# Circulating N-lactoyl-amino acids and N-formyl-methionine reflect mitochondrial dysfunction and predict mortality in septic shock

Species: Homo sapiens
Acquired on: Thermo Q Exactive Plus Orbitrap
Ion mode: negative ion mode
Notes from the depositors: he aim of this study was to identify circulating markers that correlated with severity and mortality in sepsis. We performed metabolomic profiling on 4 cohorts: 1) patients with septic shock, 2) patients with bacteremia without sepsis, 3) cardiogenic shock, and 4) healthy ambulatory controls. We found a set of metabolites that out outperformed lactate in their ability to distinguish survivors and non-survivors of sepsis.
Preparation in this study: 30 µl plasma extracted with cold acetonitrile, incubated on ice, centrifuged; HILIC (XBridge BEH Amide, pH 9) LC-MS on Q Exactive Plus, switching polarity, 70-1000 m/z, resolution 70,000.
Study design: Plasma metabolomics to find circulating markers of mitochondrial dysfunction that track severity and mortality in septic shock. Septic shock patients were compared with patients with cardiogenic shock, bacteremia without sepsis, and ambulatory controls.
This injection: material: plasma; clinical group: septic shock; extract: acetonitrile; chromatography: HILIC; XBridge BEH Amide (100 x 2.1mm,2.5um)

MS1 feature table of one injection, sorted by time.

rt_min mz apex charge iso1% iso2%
7.49 190.933 5.2e4 - - -
7.49 402.917 4.4e4 - - -
7.49 164.978 3.9e4 - - -
7.51 131.035 8.6e4 - - -
7.51 345.015 4.4e4 - - -
7.53 344.004 8.2e4 - - -
7.58 91.030 2.1e5 - - -
7.58 201.136 1.8e5 1 9 -
7.58 200.955 8.8e4 - - -
7.58 191.049 3.2e4 - - -
7.60 78.959 8.8e5 - - -
7.60 310.979 3.7e4 - - -
7.60 204.913 3.1e4 - - -
7.60 462.938 3.0e4 - - -
7.64 665.215 6.1e4 - - -
7.71 191.110 3.8e4 - - -
7.75 181.009 4.5e5 - - -
7.75 118.952 8.1e4 - - -
7.75 305.023 4.9e4 - - -
7.77 116.960 3.1e4 - - -
7.79 200.986 1.2e5 - - -
7.79 196.983 5.2e4 - - -
7.79 238.910 4.7e4 - - -
7.79 456.847 3.1e4 - - -
7.81 342.896 4.7e4 - - -
7.81 116.972 4.3e4 - - -
7.81 180.952 4.2e4 - - -
7.81 440.873 3.1e4 - - -
7.81 175.947 2.7e4 - - -
7.81 141.011 2.7e4 - - -
7.83 91.030 2.1e5 - - -
7.83 263.012 9.4e4 - - -
7.83 358.870 4.8e4 - - -
7.83 360.935 3.2e4 - - -
7.86 178.973 7.7e5 - - -
7.86 260.976 3.4e5 - - -
7.86 364.961 1.3e5 - - -
7.86 336.888 9.3e4 - - -
7.86 220.945 8.9e4 - - -
7.86 314.905 8.9e4 - - -
7.86 198.918 7.6e4 - - -
7.86 320.914 7.6e4 - - -
7.86 418.891 2.9e4 - - -
7.88 282.958 3.0e5 - - -
7.88 298.932 2.2e5 - - -
7.88 380.935 1.0e5 - - -
7.88 446.964 4.7e4 - - -
7.88 260.892 4.4e4 - - -
7.88 396.909 3.4e4 - - -
7.88 278.987 2.7e4 - - -
7.88 294.906 2.6e4 - - -
7.90 85.005 4.1e5 - - -
7.94 91.030 2.2e5 - - -
7.94 194.946 1.9e5 - - -
7.94 276.950 6.6e4 - - -
7.94 342.979 3.3e4 - - -
7.94 332.961 2.7e4 - - -
7.96 116.929 6.0e5 - - -
7.96 278.932 5.5e4 - - -
7.96 136.962 3.3e4 - - -
7.98 187.120 9.3e4 - - -
8.00 435.001 2.9e4 - - -
8.03 213.086 8.9e4 - - -
8.03 292.946 4.1e4 - - -
8.03 177.040 3.6e4 - - -
8.05 397.048 5.0e4 - - -
8.05 156.078 4.9e4 - - -
8.05 359.093 4.7e4 - - -
8.05 278.000 4.2e4 - - -
8.05 419.114 3.9e4 - - -
8.05 479.051 3.3e4 - - -
8.07 255.108 6.2e5 1 9 -
8.07 195.086 2.1e5 - - -
8.07 277.089 1.4e5 - - -
8.07 375.066 1.4e5 - - -
8.07 337.111 1.1e5 - - -
8.07 193.035 6.3e4 - - -
8.07 327.176 5.3e4 - - -
8.07 451.201 4.8e4 - - -
8.07 467.175 4.4e4 - - -
8.07 171.075 3.0e4 - - -
8.07 235.079 2.7e4 - - -
8.09 293.063 3.6e5 1 7 -
8.09 271.081 2.6e5 - - -
8.09 305.048 1.7e5 - - -
8.09 369.198 1.3e5 - - -
8.09 391.040 1.1e5 - - -
8.09 413.022 7.7e4 - - -
8.09 167.021 6.0e4 - - -
8.09 251.041 5.9e4 - - -
8.09 309.037 5.0e4 - - -
8.09 178.060 3.9e4 - - -
8.09 489.157 3.9e4 - - -
8.09 187.061 2.9e4 - - -
8.09 532.980 2.8e4 - - -
8.09 317.083 2.7e4 - - -
8.09 196.054 2.7e4 - - -
8.09 247.051 2.7e4 - - -
8.09 328.027 2.7e4 - - -
8.09 510.999 2.6e4 - - -
8.11 92.035 7.5e5 - - -
8.11 135.030 3.1e5 - - -
8.11 107.045 1.1e5 - - -
8.11 174.102 6.5e4 - - -
8.11 347.216 6.2e4 - - -
8.11 216.135 6.1e4 - - -
8.11 186.077 4.7e4 - - -
8.11 197.994 3.7e4 - - -
8.11 445.193 3.5e4 - - -
8.11 112.015 3.1e4 - - -
8.11 231.063 3.0e4 - - -
8.11 487.177 2.8e4 - - -
8.11 211.060 2.8e4 - - -
8.13 94.981 7.1e5 - - -
8.13 175.072 6.2e4 - - -
8.13 139.026 5.5e4 - - -
8.13 189.124 4.1e4 - - -
8.13 241.086 4.1e4 - - -
8.13 233.924 3.6e4 - - -
8.13 197.093 3.5e4 - - -
8.13 283.133 3.1e4 - - -
8.13 149.045 3.0e4 - - -
8.13 221.031 2.7e4 - - -
8.13 192.088 2.6e4 - - -
8.15 341.192 1.1e5 - - -
8.15 423.195 3.7e4 - - -
8.17 146.102 8.7e5 1 3 -
8.17 154.062 7.9e5 1 8 -
8.17 159.114 7.8e5 1 7 -
8.17 293.176 1.9e5 - - -
8.17 185.091 1.7e5 - - -
8.17 165.040 1.2e5 - - -
8.17 333.079 4.7e4 - - -
8.17 461.151 4.1e4 - - -
8.17 115.921 3.4e4 - - -
8.17 467.019 2.8e4 - - -
8.17 189.088 2.7e4 - - -
8.19 319.063 8.4e5 1 10 6
8.19 182.032 4.1e5 1 6 -
8.19 195.051 3.6e5 - - -
8.19 227.101 2.3e5 - - -
8.19 232.925 1.8e5 - - -
8.19 313.186 1.8e5 1 16 -
8.19 313.089 1.2e5 - - -
8.19 331.100 8.0e4 - - -
8.19 155.046 7.2e4 - - -
8.19 118.051 5.9e4 - - -
8.19 131.046 5.5e4 - - -
8.19 243.075 5.3e4 - - -
8.19 325.162 5.0e4 - - -
8.19 309.104 4.3e4 - - -
8.19 361.111 4.1e4 - - -
8.19 397.041 3.8e4 - - -
8.19 104.036 3.5e4 - - -
8.19 331.182 3.5e4 - - -
8.19 163.025 3.5e4 - - -
8.19 123.902 3.4e4 - - -
8.19 279.073 3.3e4 - - -
8.19 349.097 3.1e4 - - -
8.19 96.978 2.9e4 - - -
8.19 400.990 2.7e4 - - -
8.21 265.057 3.5e5 - - -
8.21 347.060 1.2e5 - - -
8.21 385.016 9.5e4 - - -
8.21 267.094 8.0e4 - - -
8.21 247.166 5.2e4 - - -
8.21 281.031 5.1e4 - - -
8.21 229.080 4.8e4 - - -
8.21 433.144 3.9e4 - - -
8.21 114.936 3.2e4 - - -
8.21 203.057 3.1e4 - - -
8.21 333.066 2.9e4 - - -
8.23 299.170 5.5e4 - - -
8.23 294.179 3.4e4 - - -
8.25 91.030 2.1e5 - - -
8.25 451.045 3.0e4 - - -
8.27 176.936 1.0e5 - - -
8.27 369.042 3.6e4 - - -
8.27 429.063 3.3e4 - - -
8.27 363.034 3.1e4 - - -
8.27 98.974 3.0e4 - - -
8.29 95.980 3.8e4 - - -
8.31 250.981 4.2e4 - - -
8.31 156.944 2.7e4 - - -
8.33 161.093 2.9e4 - - -
8.35 286.912 5.7e4 - - -
8.39 216.928 2.7e5 - - -
8.39 313.931 3.9e4 - - -
8.44 191.039 2.8e4 - - -
8.48 288.909 2.7e4 - - -
8.54 91.030 2.0e5 - - -
8.56 232.902 4.2e4 - - -
8.60 173.130 6.2e4 - - -
8.65 345.015 3.4e4 - - -
8.65 238.911 2.9e4 - - -
8.65 215.994 2.7e4 - - -
8.67 298.932 1.6e5 - - -
8.69 191.108 4.8e4 - - -
8.69 191.039 3.3e4 - - -
8.69 191.034 3.2e4 - - -
8.77 118.999 2.9e4 - - -
8.81 119.035 6.3e5 - - -
8.81 190.932 4.6e4 - - -
8.81 343.783 3.6e4 - - -
8.83 92.035 7.8e5 - - -
8.83 191.011 1.6e5 - - -
8.83 191.004 2.9e4 - - -
8.85 344.212 3.6e4 - - -
8.85 247.093 3.5e4 - - -
8.85 185.949 2.7e4 - - -
8.85 172.025 2.7e4 - - -
8.85 291.070 2.7e4 - - -
8.88 116.929 6.4e5 - - -
8.88 240.007 3.3e4 - - -
8.88 599.887 2.7e4 - - -
8.90 96.960 2.3e5 - - -
8.96 344.205 4.1e4 - - -
8.96 104.928 2.8e4 - - -
8.98 191.011 1.4e5 - - -
8.98 590.004 3.9e4 - - -
8.98 830.937 3.4e4 - - -
8.98 711.982 3.2e4 - - -
9.00 91.030 2.2e5 - - -
9.00 561.931 8.5e4 - - -
9.00 605.895 4.3e4 - - -
9.00 479.928 4.2e4 - - -
9.00 703.871 2.6e4 - - -
9.02 346.000 5.2e5 - - -
9.02 88.988 3.7e5 - - -
9.02 273.891 8.2e4 - - -
9.02 343.967 7.4e4 - - -
9.02 130.041 3.1e4 - - -
9.02 523.975 2.9e4 - - -
9.04 465.990 6.6e4 - - -
9.04 191.110 3.9e4 - - -
9.04 204.033 2.6e4 - - -
9.06 344.213 3.7e4 - - -
9.08 116.929 5.3e5 - - -
9.08 112.040 1.7e5 - - -
9.11 461.965 1.3e5 - - -
9.11 103.920 5.0e4 - - -
9.11 808.956 4.3e4 - - -
9.11 236.988 2.9e4 - - -
9.13 425.998 2.7e5 1 18 -
9.13 294.993 2.3e5 - - -
9.13 343.003 1.9e5 - - -
9.13 485.936 1.2e5 - - -
9.13 300.005 9.1e4 - - -
9.13 688.997 9.0e4 - - -
9.13 583.912 8.0e4 - - -
9.13 372.970 6.1e4 - - -
9.13 86.001 5.4e4 - - -
9.13 464.957 5.2e4 - - -
9.13 543.968 4.5e4 - - -
9.13 504.012 3.1e4 - - -
9.13 658.067 2.8e4 - - -
9.13 786.974 2.7e4 - - -
9.15 190.036 4.6e5 1 9 -
9.15 91.030 2.3e5 - - -
9.15 508.001 9.9e4 - - -
9.15 293.997 6.2e4 - - -
9.17 344.017 2.0e5 - - -
9.17 190.018 8.8e4 - - -
9.17 344.023 6.8e4 - - -
9.17 539.948 3.6e4 - - -
9.17 541.931 3.5e4 - - -
9.17 291.097 3.3e4 - - -
9.17 227.984 3.0e4 - - -
9.17 226.975 3.0e4 - - -
9.17 191.034 2.9e4 - - -
9.17 483.946 2.7e4 - - -
9.19 292.087 5.1e5 1 16 -
9.19 463.954 3.0e5 - - -
9.19 316.045 2.1e5 - - -
9.19 200.986 2.0e5 - - -
9.19 344.013 1.3e5 - - -
9.19 710.979 8.1e4 - - -
9.19 567.939 5.9e4 - - -
9.19 344.209 4.2e4 - - -
9.19 344.029 4.0e4 - - -
9.19 291.100 3.8e4 - - -
9.19 344.036 2.6e4 - - -
9.21 248.023 4.2e4 - - -
9.21 690.000 3.6e4 - - -
9.21 477.939 3.5e4 - - -
9.25 116.929 6.2e5 - - -
9.25 103.040 2.9e5 - - -
9.25 147.947 2.7e4 - - -
9.27 91.030 2.2e5 - - -
9.27 501.910 2.9e4 - - -
9.29 215.002 3.1e4 - - -
9.38 343.783 3.9e4 - - -
9.40 191.012 1.2e5 - - -
9.40 191.039 3.5e4 - - -
9.40 625.971 2.6e4 - - -
9.42 344.212 3.5e4 - - -
9.46 91.030 2.1e5 - - -
9.48 88.988 3.4e5 - - -
9.50 317.046 4.7e4 - - -
9.53 119.035 6.8e5 - - -
9.55 91.030 2.0e5 - - -
9.55 563.913 2.6e4 - - -
9.57 196.895 4.1e4 - - -
9.70 237.091 3.2e4 - - -
9.72 191.108 3.7e4 - - -
9.82 198.983 5.9e4 - - -
9.87 260.892 2.7e4 - - -
9.95 302.948 3.4e4 - - -
10.08 78.959 6.4e5 - - -
10.08 342.895 2.9e4 - - -
10.10 74.025 6.8e4 - - -
10.17 344.959 3.3e4 - - -
10.21 91.030 1.7e5 - - -
10.23 116.929 8.3e5 - - -
10.28 282.958 2.2e5 - - -
10.30 78.959 6.3e5 - - -
10.41 91.030 1.8e5 - - -
10.41 191.012 6.8e4 - - -
10.54 122.025 5.3e4 - - -
10.58 342.979 2.7e4 - - -
10.64 328.984 5.7e4 - - -
10.75 345.015 4.6e4 - - -
10.75 278.000 3.2e4 - - -
10.75 340.923 2.6e4 - - -
10.84 247.990 4.6e4 - - -
10.88 122.025 5.7e4 - - -
10.88 360.935 4.5e4 - - -
10.95 91.030 1.6e5 - - -
10.99 223.020 1.6e5 - - -
11.01 446.964 3.2e4 - - -
11.08 276.895 5.7e4 - - -
11.08 294.906 3.5e4 - - -
11.10 246.950 9.1e4 - - -
11.10 191.011 6.8e4 - - -
11.12 305.023 7.3e4 - - -
11.14 320.914 4.4e4 - - -
11.17 91.030 1.7e5 - - -
11.23 78.959 6.4e5 - - -
11.25 334.927 2.6e4 - - -
11.27 364.961 9.4e4 - - -
11.38 256.950 7.7e4 - - -
11.38 380.935 6.3e4 - - -
11.40 191.011 7.7e4 - - -
11.40 387.026 2.6e4 - - -
11.43 172.951 2.8e4 - - -
11.49 78.959 6.4e5 - - -
11.51 358.870 2.8e4 - - -
11.58 278.932 6.4e4 - - -
11.58 396.854 2.8e4 - - -
11.62 174.947 8.1e5 - - -
11.62 176.944 3.3e4 - - -
11.64 254.913 6.3e4 - - -
11.64 172.951 2.7e4 - - -
11.71 234.914 1.9e5 - - -
11.71 91.030 1.6e5 - - -
11.71 191.108 2.6e4 - - -
11.73 196.895 4.6e4 - - -
11.75 312.891 1.0e5 - - -
11.75 254.921 2.6e4 - - -
11.82 252.924 3.4e5 - - -
11.84 191.012 6.2e4 - - -
11.88 78.959 5.8e5 - - -
11.88 91.030 1.4e5 - - -
11.90 175.946 4.5e4 - - -
12.10 253.924 4.2e4 - - -
12.12 191.011 7.6e4 - - -
12.12 172.950 2.9e4 - - -
12.16 348.912 3.1e4 - - -
12.40 172.950 2.9e4 - - -
12.47 330.902 9.5e4 - - -
12.62 91.030 1.2e5 - - -
12.71 344.005 7.2e4 - - -
12.84 191.013 4.3e4 - - -
12.88 143.916 1.4e5 - - -
13.08 91.030 1.2e5 - - -
13.35 172.950 3.9e4 - - -
13.39 91.030 1.2e5 - - -
13.48 183.016 4.1e4 - - -
13.48 195.913 2.7e4 - - -
13.50 255.880 5.9e4 - - -
13.50 274.891 3.8e4 - - -
13.63 351.869 5.5e4 1 23 -
13.72 273.891 1.7e5 - - -
13.85 350.861 6.0e4 - - -
13.87 172.950 4.7e4 - - -
13.96 130.061 4.2e4 - - -
14.00 364.889 5.6e4 1 28 46
14.02 298.948 2.7e4 - - -
14.05 234.976 1.7e5 - - -
14.05 236.971 4.9e4 - - -
14.09 293.176 4.0e5 1 18 -
14.09 196.910 3.7e4 - - -
14.11 467.141 7.8e4 1 28 -
14.18 122.025 7.1e4 - - -
14.20 265.148 2.0e5 - - -
14.20 167.987 2.6e4 - - -
14.22 325.184 2.5e5 - - -
14.22 311.169 2.3e5 - - -
14.22 227.202 1.2e5 - - -
14.22 241.217 7.5e4 - - -
